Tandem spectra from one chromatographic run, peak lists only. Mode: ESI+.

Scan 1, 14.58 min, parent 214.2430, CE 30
210.1154	100
210.1024	72
196.9196	15
191.0235	74
161.1321	13
128.0008	12
95.0857	13

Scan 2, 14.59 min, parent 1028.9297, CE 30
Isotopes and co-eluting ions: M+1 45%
699.1962	6
402.3537	6
401.3519	32
385.3295	15
384.3250	100
355.2994	7
145.1007	4
131.0855	4
117.0698	4
105.0701	4

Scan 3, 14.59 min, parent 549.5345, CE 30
549.5309	86
359.1181	12
239.1824	12
210.2676	12
210.2498	51
210.2357	92
210.2253	16
93.0369	17
75.0265	13
69.0452	100

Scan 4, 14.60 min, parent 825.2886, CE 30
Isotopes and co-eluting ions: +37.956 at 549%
787.6060	58
763.3558	55
728.7682	49
700.4399	100
544.9949	46
491.9576	44
297.0413	44
210.0024	46
175.0609	51
97.0761	78

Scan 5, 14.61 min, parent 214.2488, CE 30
212.1553	100
191.0235	85
141.0886	12
128.9912	13
50.9940	11

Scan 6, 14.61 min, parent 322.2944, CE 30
299.0610	100
281.0508	14
212.1545	10
212.1409	26
151.0963	6
140.9906	5
133.0852	5
89.0600	18
57.0706	6
50.0726	5

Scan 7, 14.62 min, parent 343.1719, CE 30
343.1721	80
301.1251	39
301.0614	13
283.1148	26
241.0672	22
211.8637	81
211.8499	39
186.1290	14
163.0750	100
105.0335	55

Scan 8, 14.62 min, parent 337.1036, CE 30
337.1038	100
297.1482	8
283.9255	8
252.0467	8
210.0654	15
210.0525	93
210.0405	29
210.0329	28
194.9577	8
98.9542	7

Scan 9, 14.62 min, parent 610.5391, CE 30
610.5394	92
389.7950	24
355.0681	100
311.3112	23
299.0610	33
285.0096	50
239.0949	45
167.0552	33
91.0578	51
73.0473	67

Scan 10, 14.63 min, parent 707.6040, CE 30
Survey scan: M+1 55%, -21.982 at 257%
707.6040	100
699.3989	2
406.8712	2
152.1679	1

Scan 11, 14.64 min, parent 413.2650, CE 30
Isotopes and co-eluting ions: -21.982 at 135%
406.1082	32
302.5491	100
292.4066	25
240.2450	28
133.7579	27
128.7979	27
64.2563	31

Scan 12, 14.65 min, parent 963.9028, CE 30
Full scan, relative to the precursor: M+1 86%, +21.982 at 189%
654.6780	2
645.6277	36
483.8499	2
388.9038	2
381.3829	100
364.3565	27
229.9290	2
211.1591	22
117.1388	3
100.1123	41

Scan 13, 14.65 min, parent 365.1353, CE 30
365.1355	100
287.8736	18
232.9211	16
213.7626	79
104.0838	16
88.1130	14
52.8956	15

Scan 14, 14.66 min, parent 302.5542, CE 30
212.8493	100
161.8702	99
117.9444	95
103.1232	93
97.0603	83
96.1181	78

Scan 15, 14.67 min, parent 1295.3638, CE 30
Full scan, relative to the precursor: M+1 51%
360.0280	43
359.0277	100
356.0694	33
355.0688	98
299.0607	70
286.0094	25
285.0089	84
239.0948	25
167.0551	38
149.0448	27

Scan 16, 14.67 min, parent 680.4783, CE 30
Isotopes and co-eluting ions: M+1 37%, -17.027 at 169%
597.9510	25
551.3263	51
495.2650	100
405.3092	25
375.3633	28
304.1377	24
200.2339	23
166.1105	26
111.9594	23
100.1123	32

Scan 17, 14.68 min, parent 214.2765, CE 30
191.0238	100
181.8807	13
154.9692	14
153.9991	13
72.9963	14
67.0483	13
50.9348	12

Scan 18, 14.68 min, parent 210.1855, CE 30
210.1845	23
179.0875	23
174.9143	17
168.0765	100
154.1719	17
102.9740	17
85.9367	18
84.8680	17
66.9968	19
51.0665	17

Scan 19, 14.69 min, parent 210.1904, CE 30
193.1331	19
188.8821	13
168.0762	100
160.8962	12
87.0445	19
73.9959	13
67.8834	12
60.0129	12
59.0498	18

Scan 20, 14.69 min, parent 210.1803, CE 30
193.1329	23
168.0762	100
159.9932	24
146.9277	18
141.0049	23
51.9715	17

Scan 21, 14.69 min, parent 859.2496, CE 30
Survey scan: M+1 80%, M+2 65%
433.3085	79
387.3983	89
326.8524	80
299.0607	100
285.0098	80
235.1757	89
225.0412	76
191.0041	79
73.0472	94
60.9610	86

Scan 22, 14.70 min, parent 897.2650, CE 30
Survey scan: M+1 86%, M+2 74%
302.5582	2
83.0607	100

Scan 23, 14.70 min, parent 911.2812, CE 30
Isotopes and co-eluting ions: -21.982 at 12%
699.4960	1
97.0762	100

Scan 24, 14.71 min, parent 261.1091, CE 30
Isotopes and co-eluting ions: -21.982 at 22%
261.1090	100
240.1282	5
195.2401	5
74.0845	5
72.8924	6
55.0213	4

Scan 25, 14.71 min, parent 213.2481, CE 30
153.1017	59
149.0477	69
111.0556	63
90.0634	51
88.0761	100

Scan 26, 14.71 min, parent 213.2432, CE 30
197.0451	47
176.7911	52
130.0168	100
116.8536	43
111.0556	48
92.9709	40
88.0760	98

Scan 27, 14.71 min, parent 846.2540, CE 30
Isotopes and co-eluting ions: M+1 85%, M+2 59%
700.5466	38
359.0276	45
355.0693	75
299.0597	100
285.0091	49
239.0945	73
221.0842	48
167.0554	40
91.0577	52
73.0473	54

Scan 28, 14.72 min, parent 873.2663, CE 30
828.7723	79
814.8772	79
699.2983	100
665.3160	81
475.9019	69
223.2340	61
110.9192	65

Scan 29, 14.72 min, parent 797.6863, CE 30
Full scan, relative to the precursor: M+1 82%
511.4026	2
302.8328	2
276.2615	2
184.0728	9
127.0649	2
113.1075	4
97.0762	100
63.9110	2
61.8916	2
56.0501	2

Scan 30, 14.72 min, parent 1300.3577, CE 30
361.0248	88
360.0276	60
359.0274	69
357.0662	100
356.0700	57
355.0687	71
299.0608	69
287.0057	70
285.0089	94
167.0548	54

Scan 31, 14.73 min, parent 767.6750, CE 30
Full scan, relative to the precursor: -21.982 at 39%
699.9429	5
424.3363	4
386.3417	6
333.2702	4
237.1440	3
204.1081	3
184.0731	4
161.8306	5
141.9804	4
83.0608	100

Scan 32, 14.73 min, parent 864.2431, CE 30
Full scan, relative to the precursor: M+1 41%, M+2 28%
700.1982	24
605.1136	14
481.8312	16
392.3269	15
298.3375	14
184.0732	100
161.9525	19
161.9454	15
89.0602	29

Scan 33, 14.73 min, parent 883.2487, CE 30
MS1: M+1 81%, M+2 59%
701.9401	1
701.8817	1
69.0452	100

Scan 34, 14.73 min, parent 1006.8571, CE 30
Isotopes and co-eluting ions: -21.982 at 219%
1006.8583	100
946.5396	4
939.6472	4
706.5920	58
705.5881	24
677.2837	4
387.8239	3
211.2488	4
182.1379	3
111.8704	5

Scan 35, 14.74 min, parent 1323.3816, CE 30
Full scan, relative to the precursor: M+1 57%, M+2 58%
1280.8500	68
990.6329	81
789.5609	71
699.5668	100
627.9468	76
508.1825	63
397.0590	67
359.0270	77
305.9446	73
243.1068	61

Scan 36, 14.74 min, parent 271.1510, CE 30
271.1508	100
229.1041	21
211.0936	10
211.0154	25
193.0832	2
175.1475	3
167.1041	4
116.0154	2

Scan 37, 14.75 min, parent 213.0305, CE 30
175.8703	47
155.0616	55
149.0473	38
139.0483	41
130.0168	80
111.0553	52
88.0761	100
77.0541	42

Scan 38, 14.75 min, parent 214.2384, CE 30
191.0235	100
154.1223	14
131.8645	14
89.0296	14

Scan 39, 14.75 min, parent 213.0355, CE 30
164.1420	49
101.0018	52
97.9813	51
88.0760	100
64.9029	50

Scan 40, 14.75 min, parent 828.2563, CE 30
704.1909	47
700.9844	100
610.6820	38
432.0869	38
227.7643	40
184.0732	51
139.0919	41
85.1001	35
80.0810	45

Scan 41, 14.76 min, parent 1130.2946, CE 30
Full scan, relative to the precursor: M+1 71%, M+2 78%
359.0276	84
355.0687	100
299.0608	59
285.0088	75
281.0500	11
225.0424	26
223.0632	17
167.0549	22
149.0448	15
91.0576	42

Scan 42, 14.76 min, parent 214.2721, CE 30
191.0235	100
154.1230	16
62.0510	15

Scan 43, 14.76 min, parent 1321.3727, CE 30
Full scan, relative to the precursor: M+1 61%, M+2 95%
1145.1819	57
868.4410	61
708.2731	100
627.1125	53
607.5659	51
481.0843	57
405.3129	47
314.1896	48
253.0863	46
158.8025	46

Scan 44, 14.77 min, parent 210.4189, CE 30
193.1337	29
168.0765	100
101.0768	20

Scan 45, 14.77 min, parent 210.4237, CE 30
205.1589	25
193.1333	40
168.0763	100
167.1695	25
153.1856	30
138.8557	28
107.1051	30
70.0969	26
69.0807	25
59.0497	30

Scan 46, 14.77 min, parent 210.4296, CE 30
172.9418	27
168.0765	100
161.8281	28
154.8985	23
147.0993	27
100.1401	25
97.0330	25
89.0881	23
67.9859	23

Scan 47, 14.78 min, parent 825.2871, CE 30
700.7230	100
688.1187	54
394.3271	59
354.8670	52
251.7197	55
184.0732	97
140.0374	47
95.8932	52
95.0063	47

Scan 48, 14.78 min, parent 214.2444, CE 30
210.1453	100
210.1328	33
201.9731	8
191.0236	49
185.8730	8
161.9354	10
161.1325	10

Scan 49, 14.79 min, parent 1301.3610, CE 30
361.0247	78
360.0282	50
359.0269	53
357.0661	78
356.0695	55
301.0573	53
299.0611	62
287.0056	62
285.0087	65
210.0723	100

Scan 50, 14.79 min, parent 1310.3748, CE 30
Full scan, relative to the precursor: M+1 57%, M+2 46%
984.7649	42
760.0160	42
708.6162	81
492.3875	41
459.5349	46
359.0272	98
355.0689	100
299.0610	97
285.0092	99
239.0936	41

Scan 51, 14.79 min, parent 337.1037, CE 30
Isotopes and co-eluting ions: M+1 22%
337.1040	82
312.8339	7
210.1260	16
210.1225	15
210.1087	100
134.8354	8
80.9009	7

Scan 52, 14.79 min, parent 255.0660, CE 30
255.0660	100
231.8913	11
211.8796	56
211.8668	27
191.0235	25
187.9018	13
177.0080	74
128.8643	11
123.9645	15
70.9808	9

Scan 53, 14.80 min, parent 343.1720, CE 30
343.1722	95
301.1251	60
301.0575	53
283.1144	75
241.0678	70
211.0940	38
196.1364	23
163.0750	100
105.0336	63
96.0550	26

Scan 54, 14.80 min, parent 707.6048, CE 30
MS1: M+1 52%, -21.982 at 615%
707.6042	100
699.9396	4
374.1556	2
371.7992	2
365.2470	2
327.9995	2
200.0793	2
133.0622	2
90.9911	2

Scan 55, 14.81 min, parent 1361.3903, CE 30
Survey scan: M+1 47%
709.8287	81
709.7565	100
527.1812	35
501.6946	36
155.1551	39

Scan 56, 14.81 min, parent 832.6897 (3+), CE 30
415.0357	16
359.0276	16
356.0695	14
355.0691	100
341.0171	15
299.0610	36
285.0090	17
281.0505	32
239.0944	15
221.0839	32

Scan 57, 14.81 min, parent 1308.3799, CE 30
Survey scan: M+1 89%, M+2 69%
861.7620	35
708.6074	83
359.0280	91
355.0697	100
305.0765	30
299.0606	70
285.0093	76
250.2191	34
167.0549	32
115.0522	33

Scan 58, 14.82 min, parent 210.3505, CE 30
168.0766	100
144.1279	21
59.0498	20
59.0098	22

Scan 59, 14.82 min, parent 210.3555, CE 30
205.1521	18
168.0767	100

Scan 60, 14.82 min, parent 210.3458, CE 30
193.1332	28
168.0764	100
111.8706	19
54.0051	19
50.0150	20

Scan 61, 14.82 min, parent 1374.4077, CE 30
1257.2307	4
760.8453	4
493.4134	3
401.0558	3
211.0087	33
210.9986	7
148.0053	3
121.9125	3
98.0795	5
97.0762	100

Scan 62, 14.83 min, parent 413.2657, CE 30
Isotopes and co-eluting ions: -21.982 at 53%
394.4046	10
240.0643	10
211.1236	13
211.1018	100
211.0902	19
209.0840	11
138.9621	12
111.1275	11
81.9455	10
50.9318	10

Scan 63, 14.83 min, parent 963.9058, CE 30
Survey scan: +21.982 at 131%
710.4532	6
645.6271	34
571.0953	2
381.4117	2
381.3830	100
381.3552	5
364.3563	27
355.1549	2
349.4228	2
100.1123	38

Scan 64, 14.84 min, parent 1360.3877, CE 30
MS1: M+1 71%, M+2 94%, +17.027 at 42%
1198.0046	40
1108.8611	37
958.5458	35
937.8784	35
835.7881	30
710.4896	100
367.7201	32
334.7324	29
186.9551	30
152.0721	27

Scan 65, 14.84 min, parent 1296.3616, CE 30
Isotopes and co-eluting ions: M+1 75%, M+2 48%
361.0249	25
360.0277	33
359.0274	97
356.0695	37
355.0690	100
299.0609	69
285.0089	94
225.0424	25
167.0551	28
149.0446	27

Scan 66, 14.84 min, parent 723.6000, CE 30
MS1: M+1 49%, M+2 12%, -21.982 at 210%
723.5991	100
640.1675	1
551.3252	1
495.2646	1
357.7817	1
210.9071	4
210.8941	6
150.0565	1
126.0238	1
59.0610	2

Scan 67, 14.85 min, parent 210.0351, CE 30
193.1331	28
168.0765	100
89.1249	21
59.0499	19

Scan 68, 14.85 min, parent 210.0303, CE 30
168.0763	100
153.1034	16
136.1192	15
53.0497	17

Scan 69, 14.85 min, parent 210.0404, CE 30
193.1334	20
168.0765	100
118.1220	16
59.0497	29

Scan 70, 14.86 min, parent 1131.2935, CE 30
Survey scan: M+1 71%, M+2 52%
360.0281	35
359.0274	92
356.0700	47
355.0691	100
300.0614	23
299.0610	71
285.0089	88
225.0421	29
167.0551	28
91.0577	59

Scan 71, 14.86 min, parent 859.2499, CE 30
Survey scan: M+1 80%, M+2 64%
708.0839	94
707.2646	95
584.2908	95
285.7275	96
200.8704	83
92.9237	85
91.0575	95
88.8838	71
73.0473	100

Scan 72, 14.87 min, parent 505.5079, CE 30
505.5076	100
474.5438	5
428.0558	5
410.6653	5
299.0612	7
167.0552	10
91.0578	9
73.0472	6
69.0453	37
63.9904	5

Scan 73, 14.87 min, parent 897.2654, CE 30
302.5617	2
83.0607	100

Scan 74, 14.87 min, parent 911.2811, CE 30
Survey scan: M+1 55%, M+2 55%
699.4191	2
515.3193	1
486.5831	1
428.0071	1
166.9747	1
97.0762	100

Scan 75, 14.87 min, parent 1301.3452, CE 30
361.0248	100
359.0280	66
358.0678	62
357.0659	72
301.0571	67
299.0616	56
287.0055	73
286.0103	58
285.0089	78
167.0554	58

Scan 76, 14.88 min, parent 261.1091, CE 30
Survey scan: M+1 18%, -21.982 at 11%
261.1095	100
173.0806	4
111.0526	5
109.1203	4

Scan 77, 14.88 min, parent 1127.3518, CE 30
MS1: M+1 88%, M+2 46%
360.0279	10
359.0280	18
355.0696	23
299.0599	22
285.0087	20
277.1095	21
227.0221	13
226.0426	23
225.0423	100
91.0577	10

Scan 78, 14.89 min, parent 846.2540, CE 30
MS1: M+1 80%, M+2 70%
752.9561	48
555.6731	54
506.9804	45
408.3391	40
355.0704	85
299.0614	100
239.0945	62
199.1899	38
167.0558	58
73.0474	45

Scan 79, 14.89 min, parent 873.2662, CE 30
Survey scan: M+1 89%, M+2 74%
476.1920	15
456.8932	13
425.6873	15
283.2385	12
256.9928	15
228.2399	14
210.2272	91
210.2146	100
116.9882	15
105.0168	14

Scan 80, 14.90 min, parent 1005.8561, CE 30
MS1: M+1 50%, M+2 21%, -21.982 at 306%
1005.8547	100
788.6976	3
705.5886	75
700.7448	5
275.9645	3
253.9943	3
139.8357	2

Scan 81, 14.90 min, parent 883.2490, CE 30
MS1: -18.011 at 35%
869.9971	2
700.5343	3
639.5183	2
389.7096	2
383.4494	2
275.9219	2
221.9683	2
191.1199	2
190.0129	2
69.0452	100

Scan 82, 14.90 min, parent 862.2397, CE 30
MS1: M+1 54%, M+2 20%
699.9670	45
314.3502	23
291.8697	23
280.8397	22
184.0730	100
180.2316	22
144.8821	21
68.0148	22

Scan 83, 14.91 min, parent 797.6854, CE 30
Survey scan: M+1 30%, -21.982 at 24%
784.3322	2
531.2810	2
273.9501	2
210.0070	13
209.9943	19
184.0731	4
113.1075	3
97.0763	100
96.0807	3
65.0445	2

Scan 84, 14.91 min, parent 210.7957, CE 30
200.8824	14
161.9615	21
149.0596	29
147.0502	47
128.0192	100
110.0090	25
105.0337	18
105.0036	36
86.9932	22
73.0352	14

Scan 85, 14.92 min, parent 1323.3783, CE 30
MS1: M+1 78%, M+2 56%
1228.3477	26
859.6400	23
742.4832	29
722.6838	25
708.0738	28
465.9969	21
355.0681	29
340.2519	22
213.0431	45
213.0306	100

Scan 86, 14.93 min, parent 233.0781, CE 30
233.0779	100
225.9576	19
143.8922	19
135.1160	16
119.8896	20
53.9369	19

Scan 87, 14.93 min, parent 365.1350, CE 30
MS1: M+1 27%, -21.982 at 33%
365.1354	47
211.0443	100
75.8717	10
68.9070	10
67.0712	11
60.9745	12

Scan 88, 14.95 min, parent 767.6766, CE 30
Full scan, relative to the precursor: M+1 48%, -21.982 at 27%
509.7677	3
460.1173	3
386.3405	6
384.3248	3
251.1357	3
212.0277	5
212.0208	9
212.0081	12
85.9019	3
83.0607	100

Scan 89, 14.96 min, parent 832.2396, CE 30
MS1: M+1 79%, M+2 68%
359.0276	30
355.0690	100
299.0609	79
285.0089	52
281.0504	32
239.0943	54
225.0424	30
221.0839	48
149.0446	51
73.0473	86

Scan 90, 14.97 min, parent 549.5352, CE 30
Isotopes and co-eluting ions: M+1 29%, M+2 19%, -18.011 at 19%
549.5333	71
546.8948	9
447.0545	10
340.2720	9
330.8644	9
210.2392	100
210.2256	15
210.2163	10
143.0633	9
69.0452	67

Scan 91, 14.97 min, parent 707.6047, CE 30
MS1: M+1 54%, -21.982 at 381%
707.6041	100
500.5317	2
492.1492	2
188.9268	1
162.0809	2
153.1213	2

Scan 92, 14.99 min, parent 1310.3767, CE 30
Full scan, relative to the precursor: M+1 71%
708.5350	72
708.4562	49
404.3142	41
360.0265	36
359.0277	44
355.0692	86
299.0616	100
287.0046	39
285.0092	78
239.0938	37

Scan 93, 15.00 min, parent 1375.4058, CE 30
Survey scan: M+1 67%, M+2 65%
1306.6324	3
1060.2764	3
948.7903	3
686.7366	3
659.1583	3
641.3345	3
210.1307	8
210.1182	35
98.0798	5
97.0763	100

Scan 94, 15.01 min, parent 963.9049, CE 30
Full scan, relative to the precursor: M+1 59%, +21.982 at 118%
728.3060	2
699.7289	4
699.6718	2
645.6274	35
381.3831	100
364.3565	26
292.3638	2
212.8553	2
100.1123	41
83.0859	2

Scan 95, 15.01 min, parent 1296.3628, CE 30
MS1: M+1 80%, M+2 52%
361.0248	24
360.0276	36
359.0274	100
357.0665	23
356.0694	32
355.0690	93
299.0609	73
286.0089	23
285.0089	88
167.0551	31

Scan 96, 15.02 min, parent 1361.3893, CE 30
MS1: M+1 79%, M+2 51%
1158.7330	70
747.6873	61
709.8907	100
600.5928	68
326.7421	53
313.1413	50
292.1235	55
258.9484	55
257.7334	50
214.2693	63

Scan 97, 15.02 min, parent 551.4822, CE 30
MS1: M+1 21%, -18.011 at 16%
439.2026	14
383.1391	15
319.0627	13
210.2605	13
210.2497	14
210.2375	100
210.2216	56
210.2107	20
161.8067	13
69.0452	16

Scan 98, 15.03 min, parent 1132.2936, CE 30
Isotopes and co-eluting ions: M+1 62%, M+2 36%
361.0248	29
360.0280	34
359.0274	90
357.0667	34
356.0698	37
355.0690	100
299.0608	71
285.0089	93
167.0552	30
91.0577	67

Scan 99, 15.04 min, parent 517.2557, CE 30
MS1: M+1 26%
517.2557	100
346.7872	24
314.1845	23
305.9624	23
297.7613	24
226.0269	20
172.9854	20
104.0262	18
96.9527	19
77.0234	23

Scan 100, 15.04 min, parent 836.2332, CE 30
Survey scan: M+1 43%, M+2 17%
699.7153	77
661.7483	54
358.0662	76
357.0656	78
301.0589	97
241.0919	58
239.0945	59
175.8713	51
91.0578	100
73.0473	94

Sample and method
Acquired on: Thermo Q Exactive HF-X Orbitrap
Method: reversed phase C30, polarity switching
Run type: pooled QC
Sample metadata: sample source: Plasma VLDL Fraction; chromatography: Reversed phase; Thermo Accucore C30 (150 x 2.1 mm, 2.6 µm); sec fraction: QC Pool
Dataset: Lipidomics characterization from plasma VLDL fractions isolated from human PNPLA3 wild type and human PNPLA3(I148M) knock in mice.
